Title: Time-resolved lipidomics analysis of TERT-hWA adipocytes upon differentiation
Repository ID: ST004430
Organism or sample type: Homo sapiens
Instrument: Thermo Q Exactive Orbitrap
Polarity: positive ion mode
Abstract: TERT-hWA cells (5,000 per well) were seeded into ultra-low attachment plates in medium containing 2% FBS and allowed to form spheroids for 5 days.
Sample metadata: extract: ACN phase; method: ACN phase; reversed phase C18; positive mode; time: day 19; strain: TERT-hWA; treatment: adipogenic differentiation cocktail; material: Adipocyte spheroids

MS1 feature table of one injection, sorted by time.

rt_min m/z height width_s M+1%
31.94 280.1756 5.5e4 34 -
31.99 412.8538 1.9e5 1143 -
31.99 407.2795 6.6e4 95 -
31.99 832.2417 5.6e4 56 -
31.99 322.2956 5.3e4 32 -
32.03 682.8072 1.1e5 215 -
32.03 337.2352 1.0e5 937 -
32.03 325.1995 8.9e4 924 -
32.03 301.9884 6.3e4 146 -
32.03 468.8728 6.1e4 37 -
32.03 738.8258 6.1e4 154 -
32.03 307.1520 5.7e4 40 -
32.03 389.1121 5.2e4 21 -
32.03 267.2687 4.7e4 13 -
32.07 466.8757 1.8e5 427 -
32.07 385.1543 9.1e4 1001 -
32.07 290.1962 6.4e4 26 -
32.07 326.2544 6.4e4 26 -
32.07 371.1014 5.9e4 37 -
32.12 567.3220 1.4e5 934 -
32.12 684.8041 8.8e4 193 -
32.12 818.7813 7.6e4 124 -
32.12 355.1733 7.2e4 321 -
32.12 300.1137 6.6e4 74 -
32.12 416.3743 6.0e4 29 -
32.12 291.1569 5.3e4 24 -
32.12 309.2838 5.1e4 32 -
32.16 256.2638 1.3e5 953 -
32.16 554.1768 1.2e5 785 -
32.16 317.1362 9.2e4 980 -
32.16 335.1749 9.1e4 889 -
32.16 253.1051 7.6e4 535 -
32.16 477.9059 7.5e4 148 -
32.16 672.5265 6.1e4 77 -
32.16 311.2948 5.5e4 29 -
32.21 299.1470 1.6e5 722 -
32.21 323.1470 1.2e5 756 -
32.21 456.2304 6.7e4 26 -
32.21 348.2022 6.3e4 106 -
32.21 536.8035 5.2e4 37 -
32.25 480.8415 1.4e5 1256 -
32.25 602.8508 1.1e5 307 -
32.25 353.2303 5.8e4 82 -
32.25 332.8974 5.6e4 29 -
32.29 777.8135 7.3e4 135 -
32.29 319.2846 6.2e4 101 -
32.29 305.1724 5.9e4 29 -
32.29 626.2125 5.8e4 109 -
32.29 563.8223 5.7e4 56 -
32.34 349.0605 1.6e5 910 -
32.34 442.3020 1.0e5 1041 -
32.34 352.9834 1.0e5 735 -
32.34 265.1050 8.1e4 732 -
32.34 279.1210 7.7e4 777 -
32.34 400.2975 7.5e4 522 -
32.34 367.2102 5.6e4 21 -
32.34 297.2053 5.5e4 24 -
32.34 387.1361 5.5e4 21 -
32.38 261.1102 1.4e5 1140 -
32.38 344.8662 1.3e5 1127 -
32.38 286.9076 1.1e5 292 -
32.38 253.2165 8.6e4 676 -
32.38 454.2934 8.5e4 217 -
32.38 752.7915 7.5e4 87 -
32.38 273.1390 5.7e4 37 -
32.43 251.1264 1.3e5 841 -
32.47 281.1736 1.7e5 1028 -
32.47 573.8510 1.2e5 265 -
32.47 394.3017 1.1e5 1235 -
32.47 750.5591 5.5e4 26 -
32.51 262.0507 1.7e5 353 -
32.51 311.2562 1.2e5 345 -
32.56 626.8453 1.6e5 90 -
32.56 748.8550 1.3e5 19 -
32.56 488.9564 1.1e5 201 -
32.56 432.2810 6.0e4 16 -
32.56 369.2976 6.0e4 45 -
32.56 305.2453 5.5e4 43 -
32.60 651.8675 1.9e5 48 -
32.60 663.8560 1.8e5 11 -
32.60 680.8670 1.7e5 19 -
32.60 719.8550 1.6e5 16 -
32.60 787.8421 1.4e5 11 -
32.60 762.8204 1.4e5 13 -
32.60 457.2779 1.4e5 16 -
32.60 413.8852 1.4e5 13 -
32.60 816.8423 1.3e5 13 -
32.60 277.9105 1.3e5 21 -
32.60 313.2357 1.2e5 886 -
32.60 1032.7714 1.2e5 11 -
32.60 629.8627 1.2e5 8 -
32.60 443.3350 1.1e5 111 -
32.60 345.8979 1.1e5 11 -
32.60 399.3087 1.1e5 223 -
32.60 898.7970 1.0e5 11 -
32.60 855.8280 1.0e5 19 -
32.60 355.2818 1.0e5 220 -
32.60 830.8093 9.7e4 19 -
32.60 283.9732 9.6e4 13 -
32.60 1100.7588 9.6e4 11 -
32.60 271.1898 9.4e4 472 -
32.60 481.8730 8.7e4 14 -
32.60 884.8296 8.7e4 13 -
32.60 556.9442 8.4e4 178 -
32.60 759.8534 8.0e4 11 -
32.60 269.0746 7.9e4 48 -
32.60 793.8466 7.5e4 11 -
32.60 923.8161 7.3e4 14 -
32.60 952.8198 6.6e4 16 -
32.60 399.1784 5.9e4 22 -
32.60 312.3626 5.5e4 16 -
32.60 341.2671 4.8e4 34 -
32.60 287.1472 4.7e4 13 -
32.65 710.8508 1.8e5 11 51
32.65 635.3782 1.8e5 8 -
32.65 1077.2974 1.8e5 8 -
32.65 948.8078 1.6e5 14 -
32.65 284.3313 1.6e5 13 -
32.65 1145.2854 1.6e5 8 -
32.65 676.8575 1.6e5 11 -
32.65 261.1311 1.3e5 19 -
32.65 257.1365 1.3e5 80 -
32.65 259.1525 1.2e5 130 -
32.65 315.1787 1.1e5 839 -
32.65 358.2508 1.1e5 14 -
32.65 270.9779 9.8e4 11 -
32.65 334.2225 9.3e4 16 -
32.65 642.8636 8.8e4 8 -
32.65 976.8186 8.6e4 8 -
32.65 549.8604 7.6e4 11 -
32.65 808.3253 5.3e4 14 -
32.69 739.8356 1.8e5 14 -
32.69 909.8024 1.7e5 8 -
32.69 841.8159 1.6e5 14 -
32.69 914.8139 1.6e5 11 -
32.69 854.8132 1.6e5 14 -
32.69 773.8287 1.4e5 14 -
32.69 982.8028 1.4e5 14 -
32.69 922.8012 1.4e5 11 -
32.69 705.8420 1.4e5 14 -
32.69 875.8097 1.3e5 11 61
32.69 276.1920 1.2e5 11 -
32.69 943.7974 1.2e5 11 -
32.69 980.7681 1.2e5 14 -
32.69 264.9285 1.2e5 11 -
32.69 671.8484 1.2e5 11 55
32.69 346.0096 1.1e5 8 -
32.69 977.7906 1.1e5 11 -
32.69 990.7893 1.1e5 14 -
32.69 1016.7956 1.0e5 14 74
32.69 468.8911 1.0e5 11 -
32.69 1045.7769 9.0e4 11 -
32.69 1048.7561 8.1e4 14 -
32.69 315.0844 5.8e4 16 -
32.69 462.1473 5.5e4 19 -
32.69 740.3381 4.9e4 16 -
32.74 252.1445 7.3e4 11 -
32.83 782.8093 4.3e4 11 -
32.83 314.0980 3.9e4 14 -
32.83 252.1601 3.7e4 30 -
32.83 285.0490 2.9e4 27 -
32.83 850.7976 2.8e4 11 -
32.87 306.8953 9.4e4 22 -
32.87 442.8707 9.0e4 22 -
32.87 510.8583 8.1e4 19 -
32.87 374.8830 7.2e4 19 -
32.87 578.8459 6.5e4 13 -
32.87 646.8330 5.5e4 13 -
32.87 714.8212 3.9e4 13 -
32.87 444.8658 3.6e4 16 -
32.87 308.8908 3.4e4 19 -
32.87 376.8783 3.1e4 19 -
32.87 512.8537 2.8e4 16 -
32.87 580.8411 2.7e4 13 -
32.87 477.9096 2.0e4 22 -
32.92 588.8208 3.0e4 27 -
32.92 766.7810 2.3e4 19 -
32.92 652.7900 2.1e4 16 -
32.92 409.9217 2.0e4 19 -
32.92 860.7683 1.8e4 11 -
32.92 545.8974 1.7e4 14 -
32.92 575.8491 1.6e4 11 -
32.92 274.9427 1.6e4 33 -
32.92 712.8211 1.6e4 14 -
32.92 341.9340 1.5e4 19 -
32.92 602.8550 1.5e4 11 -
32.96 448.8275 3.2e4 27 -
32.96 618.8399 3.0e4 22 -
32.96 516.8154 2.9e4 22 -
32.96 698.7939 2.8e4 19 -
32.96 782.7657 2.7e4 19 -
32.96 630.8065 2.7e4 22 -
32.96 584.8029 2.5e4 19 -
32.96 686.8267 2.5e4 25 -
32.96 576.8462 2.3e4 25 -
32.96 266.1017 2.3e4 30 -
32.96 754.8136 2.1e4 22 -
32.96 303.8979 2.1e4 19 -
32.96 918.7409 2.0e4 14 -
32.96 764.8353 2.0e4 16 -
32.96 439.8734 1.9e4 16 -
32.96 986.7265 1.9e4 14 -
32.96 822.8007 1.9e4 16 -
32.96 496.8284 1.5e4 25 -
32.96 371.8859 1.5e4 27 -
32.96 534.8672 1.3e4 11 -
32.96 610.1862 1.1e4 74 -
32.96 906.7659 1.0e4 11 -
33.01 646.7922 4.8e4 25 -
33.01 550.8523 3.9e4 30 -
33.01 714.7794 3.5e4 19 -
33.01 562.8191 3.1e4 25 -
33.01 628.8604 3.0e4 25 -
33.01 850.7527 2.4e4 16 -
33.01 696.8481 2.3e4 19 -
33.01 370.8785 1.4e4 19 -
33.01 466.8794 1.4e4 16 -
33.01 526.7902 1.4e4 16 -
33.01 398.8919 1.3e4 25 -
33.01 564.8167 1.3e4 14 -
33.01 450.8235 1.2e4 14 -
33.01 312.1663 1.0e4 104 -
33.01 445.8307 9.4e3 19 -
33.06 510.8164 8.6e4 30 -
33.06 578.8044 5.8e4 25 -
33.06 414.8779 4.9e4 30 -
33.06 482.8655 4.5e4 27 -
33.06 380.8397 3.2e4 36 -
33.06 312.8521 2.3e4 36 -
33.06 458.8023 1.6e4 30 -
33.06 770.7933 1.6e4 22 -
33.06 302.8919 1.6e4 41 -
33.06 390.8144 1.5e4 44 -
33.06 636.7638 1.4e4 19 -
33.06 776.7507 1.2e4 22 -
33.06 377.8419 1.2e4 49 -
33.06 772.7367 1.0e4 11 -
33.10 652.7497 2.0e4 25 -
33.10 692.7821 1.5e4 33 -
33.10 760.7689 1.4e4 19 -
33.10 285.8913 1.3e4 55 -
33.10 358.2233 1.1e4 82 -
33.10 314.8475 1.0e4 52 -
33.10 522.7722 1.0e4 25 -
33.15 278.9017 6.1e4 66 14
33.15 346.8897 6.0e4 41 16
33.15 472.8370 1.0e4 25 -
33.15 714.7186 9.4e3 14 -
33.19 420.8341 2.9e4 30 -
33.19 270.9718 2.7e4 60 -
33.19 454.7839 1.3e4 41 -
33.19 538.8792 1.2e4 55 -
33.19 404.8489 1.1e4 25 -
33.19 283.8675 9.8e3 71 -
33.19 254.1396 9.3e3 19 -
33.19 698.7382 8.9e3 19 -
33.19 251.9409 8.6e3 33 -
33.19 606.8670 8.3e3 11 -
33.24 330.8637 3.2e4 63 -
33.24 476.8485 1.6e4 55 -
33.24 472.7958 1.2e4 57 -
33.24 612.8237 1.1e4 49 -
33.24 309.8547 1.0e4 30 -
33.24 442.8840 8.3e3 16 -
33.29 352.8461 4.3e4 49 -
33.29 402.9036 1.8e4 90 -
33.29 386.7962 1.6e4 49 -
33.29 470.8918 1.5e4 74 -
33.29 404.8082 1.2e4 30 -
33.33 544.8347 1.4e4 71 -
33.33 258.9303 1.3e4 52 -
33.33 398.8131 8.1e3 14 -
33.38 334.9158 1.6e4 66 -
33.38 265.1808 1.0e4 55 -
33.38 296.8751 8.9e3 25 -
33.42 482.8039 1.0e4 38 -
33.42 428.7975 1.0e4 68 -
33.42 386.2547 8.8e3 47 -
33.47 408.8607 1.1e4 27 -
33.47 354.8431 1.1e4 25 -
33.47 491.8129 9.9e3 19 -
33.47 388.2348 9.4e3 38 -
33.47 568.7141 9.0e3 27 -
33.51 292.9430 1.3e4 74 -
33.51 622.7388 1.2e4 82 -
33.51 688.6834 9.3e3 19 -
33.56 634.7576 1.1e4 90 -
33.56 618.7782 8.5e3 30 -
33.56 257.1750 7.9e3 36 -
33.56 446.2766 7.9e3 25 -
33.60 338.2547 1.1e4 63 -
33.60 424.3647 8.4e3 30 -
33.65 518.7523 2.0e4 90 -
33.65 279.0331 1.3e4 79 -
33.65 370.8191 1.1e4 74 -
33.65 652.6882 8.9e3 52 -
33.65 497.8330 8.7e3 33 -
33.65 420.9017 7.9e3 27 -
33.69 704.6494 1.2e4 66 -
33.69 624.7330 1.1e4 49 -
33.69 726.6314 1.1e4 68 -
33.69 702.7448 9.5e3 66 -
33.74 329.8891 1.0e4 63 -
33.74 526.7672 9.6e3 38 -
33.74 268.1405 9.4e3 49 -
33.74 337.8910 8.8e3 33 -
33.79 416.9077 1.3e4 79 -
33.79 376.8214 1.0e4 49 -
33.79 660.6849 9.7e3 52 -
33.79 287.2226 7.7e3 25 -
33.83 566.7710 1.7e4 96 -
33.83 498.7835 1.6e4 90 -
33.83 342.9637 1.2e4 71 -
33.83 282.1921 1.0e4 66 -
33.83 428.7790 9.7e3 35 -
33.88 315.9089 1.2e4 60 -
33.88 341.8623 1.2e4 33 -
33.88 526.7289 1.1e4 63 -
33.88 578.6908 1.0e4 55 -
33.88 556.7080 1.0e4 76 -
33.88 356.8496 1.0e4 55 -
33.88 257.1003 1.0e4 74 -
33.88 255.9450 9.0e3 30 -
33.88 355.2894 8.4e3 36 -
33.92 298.2022 1.1e4 93 -
33.92 267.2323 9.9e3 44 -
33.97 496.7696 1.5e4 90 -
33.97 276.2330 1.1e4 55 -
33.97 514.7559 1.1e4 71 -
33.97 409.8495 1.0e4 38 -
33.97 316.9295 9.3e3 44 -
34.01 638.7031 1.1e4 60 -
34.01 260.0020 9.4e3 46 -
34.01 296.1865 8.1e3 36 -
34.06 582.7433 1.3e4 57 -
34.06 345.8615 7.9e3 22 -
34.11 414.7761 1.1e4 68 -
34.11 304.3005 9.7e3 33 -
34.11 570.7705 8.8e3 24 -
34.11 372.2388 8.6e3 36 -
34.11 316.0026 8.3e3 19 -
34.15 326.2332 1.2e4 93 -
34.15 452.8453 1.2e4 22 -
34.15 282.2078 1.0e4 93 -
34.15 293.2111 1.0e4 87 -
34.15 342.2285 9.9e3 82 -
34.15 252.9978 7.6e3 36 -
34.20 296.8748 1.2e4 27 -
34.20 692.7775 1.1e4 24 -
34.20 295.1525 1.1e4 33 -
34.20 388.2344 9.2e3 24 -
34.24 646.7301 1.3e4 71 -
34.24 402.2499 1.1e4 74 -
34.24 302.9220 9.4e3 16 -
34.24 302.1603 8.5e3 52 -
34.29 453.8012 1.1e4 55 -
34.29 369.3120 1.0e4 22 -
34.29 265.1807 8.8e3 11 -
34.33 600.6725 1.1e4 66 -
34.38 433.8205 1.2e4 74 -
34.38 448.8271 8.2e3 27 -
34.47 446.7662 1.2e4 68 -
34.51 368.2654 1.1e4 96 -
34.51 504.7458 1.0e4 30 -
34.56 274.2383 1.1e4 36 -
34.56 636.7041 1.0e4 90 -
34.56 408.8507 9.5e3 49 -
34.56 258.9082 9.2e3 25 -
34.56 283.1524 8.0e3 25 -
34.60 306.2645 1.1e4 27 -
34.60 324.2022 8.8e3 25 -
34.65 338.2543 1.1e4 11 -
34.65 418.2450 8.5e3 19 -
34.79 358.2232 9.8e3 41 -
